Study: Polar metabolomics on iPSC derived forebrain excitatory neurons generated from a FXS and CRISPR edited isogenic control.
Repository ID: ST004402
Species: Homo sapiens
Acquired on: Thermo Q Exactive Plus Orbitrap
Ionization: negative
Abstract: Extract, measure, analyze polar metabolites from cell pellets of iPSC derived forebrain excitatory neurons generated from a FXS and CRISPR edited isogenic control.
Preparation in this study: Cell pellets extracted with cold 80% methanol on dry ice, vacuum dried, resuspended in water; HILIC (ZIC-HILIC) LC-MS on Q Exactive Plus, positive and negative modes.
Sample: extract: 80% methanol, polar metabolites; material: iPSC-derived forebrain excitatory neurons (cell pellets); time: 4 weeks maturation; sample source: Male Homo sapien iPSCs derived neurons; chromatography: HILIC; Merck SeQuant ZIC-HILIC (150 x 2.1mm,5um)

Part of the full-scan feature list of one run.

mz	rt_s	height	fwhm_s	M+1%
459.066	628	5.8e5	9	15
128.034	628	5.6e5	29	-
89.023	628	4.4e5	6	-
184.985	633	7.1e5	26	-
289.068	637	4.3e5	10	12
254.913	638	3.5e5	53	-
91.029	641	5.9e5	7	-
96.968	642	7.0e6	4	-
168.980	642	1.0e6	13	4
130.086	645	7.6e5	12	-
254.991	647	6.6e6	16	7
83.024	650	1.1e6	10	-
130.086	650	7.6e5	9	-
96.968	651	6.6e6	13	-
106.040	651	6.1e6	10	5
107.035	651	3.8e6	19	4
109.039	651	1.7e6	26	5
132.056	651	1.7e6	19	7
145.051	651	1.6e6	25	9
131.035	651	1.2e6	25	7
91.029	651	8.2e5	9	-
122.035	651	8.1e5	25	5
148.051	651	7.5e5	38	8
121.051	651	7.3e5	32	6
118.040	651	7.2e5	42	6
157.051	651	6.8e5	40	7
136.051	651	6.7e5	25	-
92.024	651	6.5e5	23	-
134.035	651	6.4e5	22	8
171.067	651	6.0e5	42	11
133.051	651	5.9e5	37	-
130.040	651	5.8e5	41	7
120.056	651	5.7e5	42	8
159.067	651	5.6e5	25	9
163.062	651	5.6e5	42	8
90.008	651	5.1e5	44	-
105.045	651	4.8e5	42	-
82.028	651	4.7e5	19	-
81.044	651	4.3e5	56	-
108.019	651	4.3e5	15	-
186.078	651	4.2e5	26	11
150.066	651	4.0e5	35	-
147.067	651	3.9e5	37	-
175.062	651	3.8e5	26	10
124.050	651	3.7e5	25	-
162.066	651	3.4e5	26	-
93.008	651	3.3e5	23	-
123.055	651	3.2e5	25	-
149.046	651	3.1e5	25	-
82.040	651	3.1e5	19	-
121.040	651	3.1e5	67	-
110.035	651	3.0e5	38	-
177.077	651	2.9e5	23	-
95.024	651	2.9e5	37	-
172.062	651	2.8e5	42	-
187.062	651	2.8e5	28	-
166.974	652	4.3e5	13	-
96.959	654	2.9e6	19	-
78.958	655	3.0e6	13	-
88.987	655	3.4e5	15	-
611.145	657	1.9e6	11	25
305.069	657	3.8e5	10	26
106.040	660	5.3e6	18	-
107.035	660	3.4e6	19	-
132.056	660	1.4e6	60	-
91.029	660	6.4e5	9	-
96.968	661	4.9e6	16	-
194.936	663	7.1e5	20	-
130.086	664	8.9e5	25	-
134.046	664	4.2e5	13	-
194.927	666	3.7e6	10	-
98.955	666	7.9e5	15	-
83.024	666	7.0e5	16	-
174.937	666	5.2e5	15	-
138.970	666	3.6e5	15	-
196.923	666	3.3e5	10	-
91.029	667	6.1e5	6	-
216.909	667	3.8e5	12	-
78.958	672	2.2e6	4	-
173.008	673	5.2e5	13	7
129.018	673	3.7e5	13	8
111.008	676	9.2e5	28	7
191.019	677	7.0e6	34	7
96.968	677	3.9e6	12	-
78.958	677	2.2e6	10	-
83.024	677	7.3e5	19	-
91.029	677	4.9e5	12	-
80.964	677	3.2e5	10	-
176.935	682	5.2e5	51	-
89.023	682	4.7e5	105	-
78.958	686	2.0e6	7	-
194.946	686	8.3e5	52	-
91.029	692	4.4e5	7	-
93.033	693	4.3e5	13	-
78.958	698	1.7e6	7	-
130.086	698	6.5e5	13	-
106.040	699	3.5e6	26	-
83.024	699	6.3e5	12	-
134.046	699	3.3e5	13	-
130.086	704	6.5e5	9	-
